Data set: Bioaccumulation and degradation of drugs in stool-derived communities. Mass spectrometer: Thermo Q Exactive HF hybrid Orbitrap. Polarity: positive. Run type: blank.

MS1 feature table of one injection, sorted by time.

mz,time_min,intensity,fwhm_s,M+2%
402.8455,2.75,5.1e4,4,-
195.9936,2.75,5.1e4,7,-
345.8973,2.75,4.2e4,4,-
294.8655,2.75,4.0e4,4,-
153.0659,2.75,3.4e4,3,-
178.1227,2.75,3.0e4,3,-
199.9754,2.75,9.8e4,5,-
372.8818,2.75,7.1e4,5,-
196.2205,2.75,6.0e4,5,-
310.8603,2.75,4.9e4,5,-
314.9409,2.75,4.1e4,5,-
305.8990,2.75,4.1e4,5,-
183.1129,2.75,4.0e4,6,-
302.9162,2.75,3.8e4,3,-
195.0876,2.75,3.1e4,3,-
127.0755,2.75,3.0e4,5,-
396.8793,2.75,2.9e4,3,-
141.9587,2.76,6.7e5,13,-
223.9883,2.76,1.9e5,21,-
138.9954,2.76,1.9e5,17,-
77.0395,2.76,1.5e5,3,-
220.8910,2.76,6.1e4,5,-
139.9633,2.76,5.5e4,18,-
146.0601,2.76,4.9e4,19,-
370.0522,2.76,4.1e4,2,-
123.0807,2.76,3.7e4,6,-
183.1016,2.76,3.6e4,4,-
151.1117,2.76,3.6e4,6,-
133.1083,2.76,3.5e4,5,-
343.1541,2.76,3.1e4,5,-
156.1496,2.76,3.0e4,3,-
162.1126,2.76,2.6e4,2,-
252.1441,2.77,8.3e4,2,-
168.9196,2.77,7.6e4,5,-
197.1674,2.77,6.5e4,5,-
253.1798,2.77,4.8e4,5,-
494.8117,2.77,4.5e4,11,-
251.8888,2.77,4.1e4,7,-
140.9971,2.77,3.2e4,3,-
218.0673,2.78,1.1e5,2,-
97.9691,2.78,1.0e5,19,-
140.9958,2.78,6.2e4,15,-
166.0534,2.78,5.5e4,5,-
236.9386,2.78,4.9e4,5,-
135.0813,2.78,8.1e5,1,-
196.0855,2.78,4.4e5,2,-
77.0395,2.78,1.6e5,4,-
225.1688,2.78,1.4e5,2,-
348.0703,2.78,1.1e5,5,-
173.0973,2.78,1.0e5,2,-
132.1077,2.78,8.0e4,11,-
125.9864,2.78,7.9e4,6,-
132.1299,2.78,6.1e4,8,-
163.1713,2.78,4.7e4,10,-
196.0718,2.79,1.3e5,2,-
167.1179,2.79,3.7e4,7,-
196.9422,2.79,2.9e4,6,-
174.0900,2.80,8.3e5,2,-
280.0921,2.80,3.9e5,2,-
106.0502,2.80,3.9e5,4,-
151.1015,2.80,3.7e5,2,-
208.9935,2.80,3.3e5,2,-
230.9755,2.80,2.5e5,3,-
134.0751,2.80,2.4e5,2,-
282.9469,2.80,2.1e5,2,-
260.9650,2.80,1.8e5,2,-
88.0698,2.80,1.7e5,2,-
252.9576,2.80,9.2e4,3,-
196.1552,2.80,6.3e4,5,-
139.0502,2.80,6.2e4,7,-
293.9605,2.80,5.6e4,2,-
141.0659,2.80,5.4e4,5,-
322.1873,2.80,4.3e4,2,-
146.1652,2.80,8.8e5,8,-
271.0496,2.80,7.1e5,2,-
108.0627,2.80,5.8e5,2,-
293.0313,2.80,4.2e5,2,-
86.0796,2.80,2.5e5,2,-
401.0928,2.80,2.3e5,2,-
379.1106,2.80,2.1e5,2,-
244.1293,2.80,2.1e5,2,-
162.0761,2.80,2.0e5,5,-
214.0801,2.80,2.0e5,11,-
204.0146,2.80,1.6e5,2,-
270.0422,2.80,1.6e5,2,-
198.1692,2.80,1.5e5,2,-
310.0412,2.80,1.4e5,2,-
284.1716,2.80,1.2e5,2,-
192.0244,2.80,9.0e4,3,-
332.0231,2.80,8.7e4,2,-
182.0925,2.80,7.4e4,2,-
198.1239,2.80,7.1e4,2,-
366.2136,2.80,6.3e4,7,-
191.1278,2.80,6.1e4,20,-
188.1070,2.80,4.8e4,7,-
176.1393,2.80,4.4e4,8,-
132.0931,2.80,4.3e4,5,-
177.0247,2.80,4.3e4,3,-
180.0867,2.80,4.0e4,5,-
238.1649,2.80,4.0e4,9,-
